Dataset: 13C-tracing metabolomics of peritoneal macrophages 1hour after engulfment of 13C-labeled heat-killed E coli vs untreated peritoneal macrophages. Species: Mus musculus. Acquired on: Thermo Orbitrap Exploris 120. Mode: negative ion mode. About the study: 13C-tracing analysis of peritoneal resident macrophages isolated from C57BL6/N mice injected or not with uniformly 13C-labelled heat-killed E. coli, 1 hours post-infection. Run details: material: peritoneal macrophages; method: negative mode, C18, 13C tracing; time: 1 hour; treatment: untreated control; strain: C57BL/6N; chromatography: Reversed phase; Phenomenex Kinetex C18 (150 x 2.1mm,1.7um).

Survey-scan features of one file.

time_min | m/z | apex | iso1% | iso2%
0.66 | 720.950 | 4.0e5 | - | -
0.66 | 586.975 | 3.1e5 | - | -
0.66 | 221.002 | 3.0e5 | - | -
0.66 | 642.981 | 2.7e5 | - | -
0.66 | 671.933 | 2.7e5 | - | -
0.66 | 570.942 | 2.6e5 | - | -
0.66 | 483.966 | 2.3e5 | - | -
0.66 | 591.947 | 2.3e5 | - | -
0.66 | 659.953 | 2.3e5 | - | -
0.66 | 690.903 | 2.3e5 | 66 | -
0.66 | 276.992 | 2.2e5 | - | -
0.66 | 596.937 | 2.0e5 | - | -
0.66 | 288.989 | 2.0e5 | - | -
0.66 | 370.992 | 1.9e5 | - | -
0.66 | 525.017 | 1.8e5 | - | -
0.66 | 682.974 | 1.7e5 | - | -
0.66 | 656.912 | 1.5e5 | - | -
0.66 | 635.905 | 1.5e5 | - | -
0.66 | 546.963 | 1.3e5 | - | -
0.66 | 672.991 | 1.2e5 | - | -
0.66 | 538.965 | 1.0e5 | - | -
0.67 | 413.003 | 9.4e5 | - | -
0.67 | 396.972 | 9.4e5 | 13 | -
0.67 | 478.975 | 8.2e5 | - | -
0.67 | 455.014 | 6.4e5 | - | -
0.67 | 662.909 | 5.2e5 | 32 | -
0.67 | 786.922 | 4.8e5 | - | -
0.67 | 696.989 | 4.4e5 | - | -
0.67 | 591.025 | 4.3e5 | - | -
0.67 | 536.948 | 3.5e5 | - | -
0.67 | 802.953 | 3.2e5 | - | -
0.67 | 504.971 | 3.0e5 | - | -
0.67 | 542.929 | 2.7e5 | - | -
0.67 | 537.017 | 2.2e5 | - | -
0.67 | 509.944 | 2.1e5 | - | -
0.67 | 706.935 | 1.9e5 | - | -
0.67 | 850.876 | 1.8e5 | - | -
0.67 | 884.956 | 1.8e5 | - | -
0.67 | 844.964 | 1.8e5 | - | -
0.67 | 812.899 | 1.7e5 | - | -
0.67 | 692.938 | 1.6e5 | - | -
0.67 | 892.886 | 1.4e5 | - | -
0.67 | 778.935 | 1.4e5 | - | -
0.67 | 577.010 | 1.2e5 | - | -
0.67 | 908.860 | 1.2e5 | - | -
0.67 | 129.006 | 1.0e5 | - | -
0.67 | 171.028 | 1.0e5 | - | -
0.67 | 680.958 | 9.0e5 | 15 | -
0.67 | 638.947 | 8.8e5 | 28 | -
0.67 | 551.033 | 8.2e5 | - | -
0.67 | 560.978 | 8.0e5 | - | -
0.67 | 656.997 | 7.4e5 | 21 | -
0.67 | 403.000 | 7.4e5 | - | -
0.67 | 248.997 | 7.0e5 | - | -
0.67 | 75.009 | 6.4e5 | - | -
0.67 | 518.967 | 6.2e5 | - | -
0.67 | 704.919 | 6.1e5 | - | -
0.67 | 495.006 | 4.0e5 | - | -
0.67 | 528.932 | 3.8e5 | 46 | -
0.67 | 589.930 | 3.7e5 | - | -
0.67 | 633.035 | 3.6e5 | - | -
0.67 | 128.005 | 3.5e5 | - | -
0.67 | 565.969 | 3.4e5 | - | -
0.67 | 728.880 | 3.4e5 | - | -
0.67 | 739.000 | 2.9e5 | - | -
0.67 | 550.947 | 2.9e5 | - | -
0.67 | 610.935 | 2.8e5 | 45 | -
0.67 | 545.973 | 2.7e5 | - | -
0.67 | 666.942 | 2.7e5 | 46 | -
0.67 | 572.975 | 2.7e5 | - | -
0.67 | 573.956 | 2.6e5 | - | -
0.67 | 524.968 | 2.6e5 | - | -
0.67 | 548.929 | 2.6e5 | - | -
0.67 | 576.952 | 2.6e5 | - | -
0.67 | 495.946 | 2.6e5 | - | -
0.67 | 630.932 | 2.6e5 | - | -
0.67 | 618.950 | 2.5e5 | - | -
0.67 | 569.934 | 2.5e5 | - | -
0.67 | 712.906 | 2.3e5 | - | -
0.67 | 585.937 | 2.2e5 | - | -
0.67 | 577.921 | 2.1e5 | - | -
0.67 | 606.971 | 2.0e5 | - | -
0.67 | 388.984 | 2.0e5 | - | -
0.67 | 521.924 | 2.0e5 | - | -
0.67 | 654.893 | 1.8e5 | - | -
0.67 | 476.957 | 1.8e5 | - | -
0.67 | 650.898 | 1.6e5 | - | -
0.67 | 688.945 | 1.6e5 | - | -
0.67 | 778.992 | 1.5e5 | - | -
0.67 | 615.908 | 1.5e5 | - | -
0.67 | 687.877 | 1.4e5 | - | -
0.67 | 683.914 | 1.4e5 | - | -
0.67 | 548.978 | 1.4e5 | - | -
0.67 | 568.896 | 1.4e5 | - | -
0.67 | 567.027 | 1.4e5 | - | -
0.67 | 139.038 | 1.4e5 | - | -
0.67 | 664.925 | 1.3e5 | - | -
0.67 | 695.895 | 1.3e5 | - | -
0.67 | 153.015 | 1.1e5 | - | -
0.67 | 924.892 | 1.0e5 | - | -
